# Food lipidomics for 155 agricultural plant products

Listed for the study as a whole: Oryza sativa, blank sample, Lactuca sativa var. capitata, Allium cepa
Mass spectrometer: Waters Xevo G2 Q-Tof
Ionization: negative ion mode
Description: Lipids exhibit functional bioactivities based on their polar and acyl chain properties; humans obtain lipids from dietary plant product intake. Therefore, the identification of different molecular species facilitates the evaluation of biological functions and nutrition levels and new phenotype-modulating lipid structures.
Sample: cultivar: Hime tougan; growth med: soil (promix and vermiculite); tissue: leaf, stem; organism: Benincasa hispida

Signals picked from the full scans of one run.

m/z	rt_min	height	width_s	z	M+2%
983.737	6.02	7.1e2	8	-	-
930.730	6.02	6.4e2	5	-	-
671.467	6.02	6.4e2	8	-	-
1053.771	6.02	5.1e2	4	1	-
920.693	6.02	3.6e2	5	-	-
144.882	6.02	3.5e2	5	-	-
137.010	6.02	2.0e2	9	-	-
926.567	6.03	6.4e2	7	-	-
695.463	6.03	4.3e2	6	-	-
947.719	6.03	3.2e2	4	-	-
896.635	6.03	2.7e2	4	-	-
955.686	6.03	2.6e2	5	-	-
124.052	6.03	2.5e2	7	-	-
438.436	6.03	2.0e2	6	-	-
938.539	6.04	5.4e2	13	-	-
845.654	6.04	4.5e2	6	-	-
890.622	6.04	3.1e2	5	-	-
894.624	6.05	6.9e2	5	-	-
927.538	6.05	4.2e2	5	-	-
927.598	6.05	2.6e2	8	-	-
101.934	6.05	2.3e2	5	-	-
911.611	6.06	3.6e2	6	-	-
925.624	6.06	2.8e2	4	-	-
847.625	6.07	4.0e2	6	-	-
299.200	6.07	3.4e2	5	-	-
891.702	6.07	2.9e2	3	-	-
896.653	6.07	2.7e2	7	-	-
884.597	6.08	4.4e2	6	-	-
691.429	6.08	2.6e2	4	-	-
917.718	6.08	2.3e2	5	-	-
180.844	6.10	6.2e2	6	-	-
693.448	6.10	5.3e2	18	-	-
842.595	6.10	4.3e2	6	-	-
748.625	6.10	3.0e2	6	-	-
939.556	6.10	3.0e2	6	-	-
669.449	6.11	7.0e2	8	1	-
957.719	6.11	4.0e2	5	-	-
732.616	6.11	2.8e2	5	-	-
704.622	6.12	6.9e2	6	-	-
703.616	6.12	6.6e2	5	1	-
195.808	6.12	6.3e2	5	-	-
666.641	6.12	5.2e2	4	1	-
742.662	6.12	5.1e2	4	-	-
759.646	6.12	2.0e2	7	-	-
1071.742	6.14	5.4e2	6	-	-
199.808	6.14	5.3e2	3	-	-
1440.908	6.14	2.6e2	11	-	-
299.206	6.15	2.5e2	7	-	-
696.640	6.15	2.0e2	5	-	-
1066.742	6.16	2.0e2	7	-	-
823.674	6.17	2.9e2	7	-	-
1058.751	6.17	2.1e2	4	-	-
873.688	6.17	2.0e2	5	-	-
807.615	6.19	6.0e2	6	-	-
784.669	6.19	4.2e2	5	-	-
148.054	6.19	3.9e2	6	-	-
792.687	6.21	6.9e2	6	-	-
1454.284	6.21	2.5e2	4	-	-
782.656	6.21	2.2e2	5	-	-
876.665	6.22	5.7e2	11	-	-
822.657	6.22	3.7e2	6	-	-
888.514	6.22	2.6e2	5	-	-
136.051	6.22	2.4e2	5	-	-
761.604	6.24	4.7e2	5	-	-
588.514	6.24	3.8e2	3	-	-
1009.747	6.24	3.4e2	5	1	-
914.693	6.24	3.1e2	3	-	-
848.666	6.24	1.9e2	5	-	-
819.533	6.24	1.9e2	4	-	-
106.041	6.25	3.0e2	4	-	-
142.880	6.25	2.3e2	10	-	-
826.652	6.25	7.7e2	2	-	-
944.749	6.25	7.5e2	3	-	-
187.946	6.25	2.1e2	3	-	-
802.562	6.26	2.5e2	10	-	-
255.820	6.26	2.5e2	3	-	-
887.682	6.26	6.2e2	4	-	-
134.034	6.26	4.1e2	2	-	-
142.885	6.26	2.8e2	6	-	-
794.657	6.26	2.5e2	2	-	-
959.740	6.26	7.3e2	4	1	-
934.721	6.26	4.4e2	2	-	-
903.682	6.26	2.9e2	2	-	-
952.590	6.26	2.4e2	4	-	-
101.935	6.26	2.1e2	4	-	-
902.663	6.27	3.5e2	3	-	-
697.473	6.27	2.6e2	5	-	-
1092.762	6.27	2.4e2	4	-	-
299.201	6.27	5.6e2	10	-	-
914.680	6.27	4.0e2	2	-	-
898.651	6.27	3.9e2	5	-	-
937.695	6.27	2.0e2	3	-	-
875.662	6.28	5.7e2	6	-	-
144.883	6.28	5.0e2	9	-	-
1439.915	6.28	3.8e2	3	-	-
123.055	6.28	2.5e2	7	-	-
732.459	6.28	2.2e2	2	-	-
320.723	6.28	3.2e2	5	-	-
951.513	6.28	2.2e2	5	-	-
221.847	6.28	2.2e2	2	-	-
180.840	6.29	7.3e2	13	-	-
693.458	6.29	5.2e2	13	1	-
322.709	6.29	4.2e2	3	-	-
900.526	6.29	3.3e2	2	-	-
877.660	6.29	2.7e2	5	1	-
219.847	6.29	2.4e2	6	-	-
754.423	6.29	2.8e2	3	-	-
952.521	6.29	2.2e2	2	-	-
827.655	6.31	3.5e2	2	-	-
896.624	6.31	2.3e2	2	-	-
915.699	6.31	2.2e2	5	-	-
671.461	6.32	6.7e2	5	-	-
599.389	6.32	2.6e2	3	-	-
904.675	6.32	2.6e2	3	-	-
1049.736	6.33	4.8e2	5	-	-
127.055	6.33	2.9e2	6	-	-
1074.752	6.35	7.2e2	7	-	-
868.610	6.36	4.5e2	6	-	-
827.635	6.36	2.0e2	5	-	-
871.650	6.37	6.5e2	6	-	-
1048.735	6.37	5.6e2	6	-	-
938.550	6.37	3.6e2	3	-	-
743.663	6.37	2.4e2	4	-	-
134.894	6.37	2.2e2	2	-	-
106.042	6.37	2.0e2	4	-	-
697.478	6.38	3.8e2	7	-	-
159.973	6.38	2.4e2	4	-	-
136.054	6.38	2.0e2	6	-	-
726.656	6.39	3.4e2	3	-	-
727.665	6.39	2.6e2	4	-	-
1055.779	6.40	6.0e2	6	1	-
842.586	6.40	3.5e2	8	-	-
841.644	6.40	2.9e2	4	-	-
485.284	6.40	2.6e2	4	-	-
299.199	6.40	4.1e2	3	-	-
144.922	6.40	2.6e2	2	-	-
840.642	6.40	2.3e2	2	-	-
123.054	6.40	2.1e2	2	-	-
826.642	6.41	4.1e2	3	-	-
137.007	6.41	2.2e2	1	-	-
694.636	6.41	2.0e2	3	-	-
1073.745	6.41	5.6e2	4	-	-
694.455	6.41	4.1e2	3	-	-
107.024	6.41	2.7e2	2	-	-
672.460	6.42	3.4e2	7	-	-
790.626	6.42	2.6e2	2	-	-
1103.724	6.42	2.3e2	2	1	-
695.470	6.42	6.4e2	4	-	-
730.642	6.42	4.8e2	4	-	-
729.640	6.42	3.6e2	1	-	-
187.942	6.42	2.7e2	1	-	-
952.531	6.42	2.3e2	3	-	-
320.718	6.42	2.3e2	6	-	-
1043.762	6.42	2.1e2	3	-	-
760.642	6.43	5.4e2	2	-	-
884.661	6.43	3.7e2	3	-	-
1101.784	6.43	2.2e2	2	-	-
137.037	6.43	2.2e2	1	-	-
898.652	6.43	2.2e2	3	-	-
1068.765	6.43	5.9e2	3	-	-
882.658	6.43	5.4e2	4	-	-
869.607	6.43	4.5e2	3	-	-
723.681	6.43	3.6e2	2	-	-
868.599	6.43	3.2e2	2	-	-
787.671	6.43	2.1e2	3	-	-
691.437	6.44	4.3e2	2	-	-
842.603	6.44	5.1e2	2	-	-
1011.764	6.44	3.9e2	4	1	-
951.512	6.44	3.2e2	3	-	-
180.837	6.45	7.6e2	2	-	-
148.054	6.45	6.4e2	2	-	-
1091.731	6.45	3.3e2	1	-	-
142.882	6.45	3.1e2	5	-	-
1100.766	6.45	2.8e2	4	-	-
826.611	6.45	2.6e2	3	-	-
938.535	6.45	6.4e2	2	-	-
731.646	6.45	3.2e2	2	-	-
1444.926	6.45	2.9e2	3	-	-
1069.748	6.45	2.8e2	2	-	-
769.683	6.46	5.9e2	3	-	-
722.676	6.46	6.4e2	4	-	-
759.652	6.46	5.2e2	5	-	-
694.460	6.46	4.4e2	2	-	-
136.052	6.46	2.2e2	2	-	-
786.676	6.47	5.6e2	2	-	-
322.717	6.47	4.3e2	2	-	-
873.684	6.47	2.1e2	3	-	-
1090.732	6.47	2.6e2	5	-	-
871.637	6.47	2.4e2	2	-	-
915.692	6.47	2.0e2	2	-	-
760.642	6.47	2.0e2	3	-	-
758.647	6.48	6.2e2	1	-	-
1443.949	6.48	5.8e2	2	-	-
299.201	6.48	4.4e2	6	-	-
101.934	6.48	3.6e2	4	-	-
672.483	6.48	2.4e2	4	-	-
951.504	6.48	2.1e2	3	-	-
869.591	6.48	2.5e2	3	-	-
1463.889	6.49	2.5e2	6	-	-
130.047	6.49	2.1e2	2	-	-
136.052	6.49	4.4e2	5	-	-
693.448	6.50	6.9e2	2	-	-
219.843	6.50	3.3e2	1	-	-
951.522	6.50	2.7e2	2	-	-
868.607	6.50	3.4e2	5	-	-
124.051	6.50	2.6e2	5	-	-
841.581	6.50	2.2e2	3	-	-
885.675	6.51	4.4e2	3	-	-
549.532	6.51	3.9e2	5	-	-
802.579	6.51	5.2e2	4	-	-
954.607	6.51	5.1e2	4	-	-
869.622	6.51	3.4e2	2	-	-
127.050	6.51	2.4e2	3	-	-
137.035	6.52	2.0e2	3	-	-
870.611	6.52	6.2e2	2	-	-
1465.897	6.52	2.9e2	2	-	-
986.758	6.52	2.1e2	3	-	-
914.672	6.52	2.9e2	4	-	-
756.441	6.52	2.4e2	3	-	-
692.437	6.53	2.2e2	5	-	-
857.663	6.54	4.2e2	2	-	-
846.707	6.54	2.7e2	3	-	-
713.655	6.54	2.0e2	3	-	-
1005.768	6.55	3.7e2	2	-	-
923.678	6.55	2.8e2	3	-	-
137.017	6.55	2.6e2	3	-	-
199.806	6.56	6.0e2	4	-	-
764.611	6.56	4.9e2	3	-	-
952.519	6.56	2.2e2	5	-	-
845.700	6.56	6.9e2	4	-	-
908.687	6.56	5.3e2	3	-	-
691.434	6.56	4.8e2	3	-	-
955.594	6.56	2.5e2	2	-	-
938.540	6.56	5.0e2	7	-	-
952.628	6.56	3.8e2	4	-	-
917.670	6.56	3.3e2	4	-	-
148.053	6.56	1.9e2	4	-	-
738.666	6.57	3.8e2	4	-	-
320.715	6.57	3.0e2	3	-	-
842.590	6.57	3.8e2	4	-	-
696.467	6.57	3.1e2	5	-	-
734.456	6.57	2.7e2	1	-	-
187.941	6.58	2.0e2	2	-	-
937.538	6.58	7.7e2	3	-	-
764.618	6.58	4.8e2	3	-	-
868.598	6.58	4.5e2	3	-	-
840.581	6.58	3.5e2	3	-	-
1442.917	6.59	5.1e2	4	-	-
1466.935	6.59	2.8e2	6	-	-
1417.947	6.59	2.4e2	2	-	-
1417.913	6.59	4.4e2	3	-	-
695.474	6.59	3.4e2	1	-	-
697.477	6.59	3.2e2	3	-	-
144.883	6.60	5.0e2	3	-	-
107.026	6.60	2.7e2	3	-	-
770.700	6.60	2.5e2	2	-	-
324.712	6.60	2.0e2	2	-	-
1058.798	6.61	2.6e2	2	-	-
738.664	6.61	2.3e2	1	1	-
734.468	6.61	2.2e2	2	-	-
757.677	6.61	7.0e2	3	-	-
123.056	6.61	3.1e2	1	-	-
762.671	6.61	2.2e2	2	-	-
1059.779	6.62	4.6e2	3	1	-
869.605	6.62	2.3e2	2	-	-
187.939	6.62	3.8e2	1	-	-
322.717	6.62	3.2e2	5	-	-
159.069	6.62	2.6e2	2	-	-
159.977	6.62	2.4e2	2	-	-
987.777	6.62	2.3e2	2	-	-
885.666	6.62	2.1e2	2	-	-
1441.896	6.63	4.1e2	2	-	-
758.682	6.63	3.4e2	3	-	-
134.034	6.63	2.1e2	2	-	-
870.628	6.64	4.4e2	3	-	-
466.471	6.64	3.9e2	5	-	-
101.935	6.64	3.1e2	3	-	-
123.059	6.64	2.5e2	3	-	-
124.053	6.64	2.5e2	2	-	-
731.643	6.64	2.2e2	3	-	-
1057.795	6.64	4.8e2	4	-	-
1466.912	6.64	3.8e2	4	-	-
741.685	6.64	5.8e2	1	1	-
125.040	6.64	2.6e2	1	-	-
842.585	6.65	3.3e2	3	-	-
692.463	6.65	2.2e2	2	-	-
938.524	6.65	3.6e2	2	-	-
897.668	6.66	4.6e2	3	-	-
257.819	6.66	2.5e2	3	-	-
765.623	6.66	2.5e2	2	-	-
939.533	6.66	3.6e2	3	-	-
869.614	6.66	2.5e2	1	-	-
981.766	6.66	4.3e2	4	-	-
621.591	6.66	3.6e2	4	-	-
877.668	6.66	3.4e2	2	-	-
299.202	6.66	3.2e2	2	-	-
879.685	6.66	2.2e2	2	-	-
988.770	6.66	2.1e2	5	-	-
754.442	6.66	1.9e2	3	-	-
672.461	6.67	5.5e2	2	-	-
1446.958	6.67	4.6e2	3	-	-
774.671	6.67	3.5e2	2	-	-
1442.891	6.67	3.3e2	2	-	-
954.522	6.67	3.1e2	3	-	-
142.886	6.67	2.9e2	2	-	-
696.474	6.67	2.8e2	7	-	-
320.725	6.67	2.6e2	2	-	-
139.010	6.67	1.9e2	2	-	-
736.686	6.67	5.1e2	4	-	-
1442.937	6.67	3.6e2	4	-	-
769.681	6.67	3.5e2	1	-	-
904.699	6.67	3.2e2	3	-	-
1542.907	6.67	2.1e2	3	-	-
800.696	6.68	5.9e2	2	-	-
691.438	6.68	4.4e2	4	-	-
1058.791	6.68	2.7e2	3	-	-
121.043	6.68	2.4e2	3	-	-
299.205	6.68	3.4e2	3	-	-
898.672	6.68	3.3e2	3	-	-
987.777	6.68	2.8e2	3	-	-
187.946	6.68	2.7e2	3	-	-
951.528	6.68	2.1e2	3	-	-
697.479	6.69	2.5e2	4	-	-
853.656	6.69	2.5e2	2	-	-
870.626	6.69	5.2e2	2	-	-
1439.911	6.69	2.4e2	2	-	-
145.052	6.69	2.3e2	2	-	-
897.681	6.69	6.1e2	3	-	-
107.024	6.69	4.1e2	1	-	-
159.979	6.70	3.0e2	3	-	-
1085.799	6.70	2.9e2	2	-	-
898.660	6.70	2.4e2	4	-	-
842.598	6.70	2.1e2	1	-	-
322.718	6.70	4.3e2	3	-	-
694.458	6.70	3.1e2	3	-	-
123.054	6.70	2.9e2	2	-	-
801.685	6.70	2.7e2	3	-	-
180.838	6.71	5.3e2	2	-	-
121.039	6.71	2.0e2	1	-	-
854.673	6.71	5.1e2	4	-	-
952.529	6.71	2.4e2	2	-	-
148.053	6.71	2.1e2	2	-	-
783.685	6.72	7.1e2	2	-	-
144.880	6.72	3.1e2	5	-	-
136.048	6.72	2.5e2	2	-	-
1129.802	6.72	2.1e2	4	-	-
115.920	6.72	2.0e2	1	-	-
868.694	6.72	5.8e2	1	-	-
801.694	6.72	3.2e2	3	-	-
136.053	6.73	3.5e2	3	-	-
1007.796	6.73	3.2e2	3	-	-
697.487	6.73	2.6e2	2	-	-
195.813	6.74	7.2e2	2	-	-
938.539	6.74	7.1e2	4	1	-
882.688	6.74	4.0e2	2	-	-
853.672	6.74	2.0e2	3	-	-
848.610	6.75	3.1e2	2	-	-
102.937	6.75	4.8e2	2	-	-
849.611	6.75	3.1e2	2	-	-
144.884	6.75	2.7e2	5	-	-
255.821	6.75	2.0e2	1	-	-
1086.774	6.76	5.7e2	3	-	-
691.434	6.76	4.2e2	2	-	-
1086.802	6.76	4.3e2	3	-	-
966.658	6.76	2.0e2	2	-	-
826.559	6.76	2.0e2	2	-	-
180.841	6.76	7.0e2	3	-	-
943.694	6.76	2.2e2	2	-	-
695.468	6.77	6.3e2	19	-	-
671.462	6.77	5.7e2	2	-	-
137.012	6.77	5.6e2	1	-	-
952.507	6.77	4.7e2	2	-	-
200.860	6.77	2.4e2	2	-	-
694.457	6.77	3.2e2	3	-	-
758.467	6.77	2.7e2	5	-	-
485.286	6.77	2.0e2	3	-	-
842.579	6.78	2.3e2	2	-	-
119.027	6.78	1.9e2	2	-	-
1085.799	6.78	4.7e2	2	-	-
1441.945	6.79	4.6e2	2	1	-
219.842	6.79	2.9e2	3	-	-
1465.907	6.79	2.8e2	2	-	-
691.440	6.79	5.8e2	3	-	-
882.684	6.79	2.3e2	2	-	-
195.814	6.80	6.1e2	2	-	-
299.201	6.80	5.1e2	3	-	-
320.712	6.80	3.4e2	3	-	-
951.520	6.80	3.2e2	3	-	-
1419.942	6.81	7.4e2	4	1	-
101.931	6.81	4.4e2	3	-	-
221.844	6.81	2.1e2	2	-	-
124.053	6.81	2.0e2	2	-	-
144.880	6.81	3.1e2	6	-	-
1086.797	6.81	2.0e2	2	-	-
672.470	6.82	5.1e2	7	-	-
870.625	6.82	5.3e2	4	-	-
856.686	6.82	4.8e2	4	-	-
199.805	6.82	4.6e2	9	-	-
121.042	6.82	2.9e2	3	-	-
136.053	6.82	2.8e2	1	-	-
